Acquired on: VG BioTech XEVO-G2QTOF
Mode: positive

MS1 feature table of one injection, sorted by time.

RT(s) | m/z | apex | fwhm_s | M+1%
767 | 195.122 | 4.3e2 | 1 | -
767 | 132.102 | 4.3e2 | 1 | -
767 | 954.596 | 3.8e2 | 0 | -
767 | 149.037 | 3.5e2 | 1 | -
767 | 172.113 | 3.4e2 | 3 | -
767 | 732.564 | 4.9e2 | 1 | -
767 | 524.377 | 4.9e2 | 1 | -
767 | 127.038 | 4.1e2 | 2 | -
767 | 948.535 | 3.6e2 | 1 | -
767 | 127.041 | 6.1e2 | 1 | -
767 | 221.995 | 5.7e2 | 1 | -
767 | 382.931 | 4.6e2 | 1 | -
767 | 482.239 | 4.5e2 | 1 | -
767 | 578.281 | 4.3e2 | 1 | -
767 | 576.514 | 4.1e2 | 1 | -
767 | 299.202 | 3.5e2 | 1 | -
767 | 85.030 | 3.4e2 | 1 | -
767 | 145.048 | 3.4e2 | 1 | -
767 | 343.925 | 8.3e2 | 2 | -
767 | 496.257 | 7.8e2 | 1 | -
767 | 304.895 | 7.6e2 | 2 | -
767 | 148.040 | 6.9e2 | 1 | -
767 | 659.370 | 6.5e2 | 1 | 49
767 | 577.517 | 6.2e2 | 1 | -
767 | 315.930 | 3.5e2 | 1 | -
767 | 218.981 | 3.4e2 | 1 | -
767 | 354.933 | 7.7e2 | 2 | -
767 | 399.046 | 5.8e2 | 1 | -
767 | 89.011 | 5.7e2 | 1 | -
767 | 138.968 | 5.5e2 | 1 | -
767 | 94.045 | 4.0e2 | 1 | -
767 | 200.027 | 8.1e2 | 1 | -
767 | 169.008 | 6.8e2 | 1 | -
767 | 171.023 | 5.7e2 | 1 | -
767 | 252.859 | 5.1e2 | 1 | -
767 | 337.151 | 4.8e2 | 1 | -
767 | 263.894 | 4.3e2 | 1 | -
767 | 290.889 | 4.0e2 | 1 | -
767 | 647.293 | 4.0e2 | 0 | -
767 | 659.361 | 3.9e2 | 1 | -
767 | 631.334 | 3.9e2 | 1 | -
767 | 101.510 | 3.3e2 | 2 | -
768 | 144.959 | 6.9e2 | 1 | -
768 | 128.524 | 5.8e2 | 2 | -
768 | 292.890 | 4.8e2 | 1 | -
768 | 239.237 | 4.7e2 | 1 | -
768 | 303.904 | 4.7e2 | 1 | -
768 | 576.508 | 4.6e2 | 1 | -
768 | 110.010 | 4.4e2 | 2 | -
768 | 332.912 | 4.2e2 | 1 | -
768 | 165.992 | 3.9e2 | 1 | -
768 | 484.254 | 3.9e2 | 1 | 58
768 | 332.924 | 3.7e2 | 1 | -
768 | 288.895 | 6.2e2 | 1 | -
768 | 147.953 | 5.9e2 | 1 | -
768 | 180.008 | 5.0e2 | 1 | -
768 | 341.901 | 4.3e2 | 2 | -
768 | 513.255 | 4.1e2 | 1 | -
768 | 274.908 | 4.1e2 | 1 | -
768 | 117.960 | 7.8e2 | 2 | -
768 | 158.988 | 7.2e2 | 2 | -
768 | 286.907 | 5.1e2 | 1 | -
768 | 153.996 | 4.9e2 | 2 | -
768 | 394.748 | 3.9e2 | 1 | -
768 | 200.974 | 3.5e2 | 2 | -
768 | 260.888 | 3.3e2 | 1 | -
768 | 646.296 | 4.8e2 | 1 | -
768 | 202.997 | 4.8e2 | 2 | -
768 | 274.903 | 4.6e2 | 1 | -
768 | 803.444 | 3.3e2 | 1 | -
768 | 81.520 | 6.4e2 | 1 | -
768 | 496.250 | 4.8e2 | 1 | -
768 | 499.264 | 3.6e2 | 1 | -
768 | 300.900 | 3.5e2 | 3 | -
768 | 577.520 | 5.6e2 | 1 | -
768 | 81.522 | 5.2e2 | 2 | -
768 | 551.503 | 4.9e2 | 2 | -
768 | 132.038 | 4.3e2 | 1 | -
768 | 258.911 | 4.3e2 | 2 | -
768 | 585.442 | 3.9e2 | 1 | -
768 | 174.956 | 3.8e2 | 2 | -
768 | 156.966 | 3.3e2 | 1 | -
768 | 306.894 | 6.9e2 | 2 | -
768 | 299.888 | 6.8e2 | 1 | -
768 | 154.959 | 6.5e2 | 1 | -
768 | 245.882 | 3.5e2 | 1 | -
768 | 171.992 | 3.4e2 | 1 | -
768 | 308.892 | 3.3e2 | 1 | -
768 | 169.026 | 4.6e2 | 1 | -
769 | 183.963 | 6.9e2 | 5 | -
769 | 125.970 | 5.6e2 | 1 | -
769 | 148.972 | 4.3e2 | 3 | -
769 | 330.891 | 3.5e2 | 2 | -
769 | 645.303 | 7.0e2 | 0 | 80
769 | 160.983 | 5.3e2 | 1 | -
769 | 241.885 | 4.3e2 | 1 | -
769 | 165.985 | 6.2e2 | 1 | -
769 | 585.455 | 5.2e2 | 2 | 42
769 | 184.960 | 4.5e2 | 4 | -
769 | 108.024 | 3.8e2 | 2 | -
769 | 153.982 | 3.3e2 | 1 | -
769 | 551.511 | 3.4e2 | 1 | -
769 | 179.996 | 5.7e2 | 3 | -
769 | 139.964 | 4.2e2 | 1 | -
769 | 169.028 | 3.6e2 | 1 | -
769 | 97.969 | 3.5e2 | 1 | -
769 | 299.892 | 8.4e2 | 5 | -
769 | 199.990 | 5.9e2 | 1 | -
769 | 165.988 | 4.9e2 | 1 | -
769 | 158.985 | 5.0e2 | 1 | -
769 | 138.984 | 3.7e2 | 1 | -
769 | 140.953 | 4.0e2 | 2 | -
770 | 132.534 | 4.8e2 | 1 | -
770 | 89.009 | 4.4e2 | 1 | -
770 | 138.980 | 3.9e2 | 1 | -
770 | 139.970 | 3.4e2 | 1 | -
770 | 183.990 | 3.3e2 | 1 | -
770 | 130.009 | 7.6e2 | 2 | -
770 | 91.500 | 7.1e2 | 1 | -
770 | 300.903 | 3.7e2 | 1 | -
770 | 300.892 | 4.8e2 | 1 | -
770 | 92.006 | 3.4e2 | 1 | -
771 | 108.962 | 5.7e2 | 4 | 16
771 | 125.965 | 5.3e2 | 2 | -
771 | 130.009 | 7.1e2 | 5 | -
771 | 185.984 | 4.8e2 | 0 | -
771 | 300.896 | 5.3e2 | 3 | -
771 | 270.888 | 5.0e2 | 3 | -
771 | 271.894 | 4.4e2 | 1 | -
771 | 97.968 | 5.0e2 | 1 | -
772 | 167.999 | 6.1e2 | 2 | -
772 | 127.971 | 4.3e2 | 1 | -
772 | 88.508 | 4.3e2 | 1 | -
772 | 142.963 | 4.9e2 | 1 | -
772 | 156.991 | 7.0e2 | 2 | -
772 | 116.069 | 5.3e2 | 1 | -
772 | 180.988 | 4.7e2 | 1 | -
772 | 304.890 | 4.3e2 | 1 | -
772 | 90.005 | 4.0e2 | 1 | -
772 | 138.991 | 4.4e2 | 1 | -
773 | 165.985 | 7.1e2 | 2 | -
773 | 271.901 | 3.3e2 | 1 | -
773 | 140.951 | 3.4e2 | 2 | -
773 | 243.884 | 3.3e2 | 1 | -
773 | 116.072 | 3.6e2 | 2 | -
773 | 145.985 | 4.4e2 | 2 | -
773 | 270.886 | 6.4e2 | 1 | -
773 | 301.892 | 3.7e2 | 2 | -
773 | 109.523 | 3.8e2 | 1 | -
773 | 90.009 | 8.1e2 | 3 | -
773 | 287.893 | 3.9e2 | 1 | -
773 | 114.969 | 5.7e2 | 2 | -
773 | 111.969 | 5.6e2 | 1 | -
773 | 138.963 | 3.3e2 | 1 | -
774 | 153.984 | 7.0e2 | 3 | -
774 | 146.975 | 5.6e2 | 2 | -
774 | 138.995 | 5.1e2 | 3 | -
774 | 140.961 | 5.0e2 | 1 | -
774 | 275.890 | 6.4e2 | 2 | -
774 | 184.960 | 6.3e2 | 1 | -
774 | 172.995 | 4.1e2 | 3 | -
774 | 184.964 | 6.5e2 | 1 | 14
774 | 287.889 | 5.8e2 | 1 | -
774 | 88.509 | 5.2e2 | 1 | -
774 | 304.891 | 4.6e2 | 2 | -
774 | 170.979 | 3.6e2 | 2 | -
774 | 99.014 | 3.3e2 | 1 | -
774 | 129.954 | 4.5e2 | 1 | -
774 | 259.891 | 4.4e2 | 2 | -
774 | 258.861 | 3.6e2 | 0 | -
774 | 127.974 | 3.4e2 | 1 | -
774 | 300.894 | 3.3e2 | 1 | -
774 | 187.959 | 7.1e2 | 2 | -
774 | 131.930 | 3.8e2 | 2 | -
774 | 256.919 | 3.3e2 | 1 | -
775 | 174.956 | 5.9e2 | 2 | -
775 | 206.437 | 4.8e2 | 1 | -
775 | 293.858 | 3.8e2 | 1 | -
775 | 273.894 | 3.6e2 | 0 | -
775 | 91.505 | 4.2e2 | 1 | -
775 | 183.988 | 8.2e2 | 4 | -
775 | 270.883 | 5.9e2 | 1 | -
775 | 131.968 | 4.7e2 | 2 | -
775 | 156.992 | 4.5e2 | 1 | -
775 | 275.894 | 4.4e2 | 1 | -
775 | 155.993 | 4.0e2 | 2 | -
775 | 97.963 | 3.4e2 | 1 | -
775 | 256.893 | 4.3e2 | 2 | -
775 | 299.888 | 5.7e2 | 2 | -
775 | 159.984 | 4.0e2 | 1 | -
775 | 155.973 | 5.0e2 | 1 | -
775 | 255.920 | 4.7e2 | 3 | -
775 | 212.883 | 3.7e2 | 1 | -
775 | 139.471 | 6.2e2 | 2 | -
775 | 256.916 | 5.7e2 | 1 | -
775 | 287.882 | 4.0e2 | 1 | -
776 | 154.965 | 7.3e2 | 1 | -
776 | 396.736 | 4.6e2 | 2 | -
776 | 458.739 | 4.0e2 | 1 | -
776 | 160.953 | 3.8e2 | 1 | -
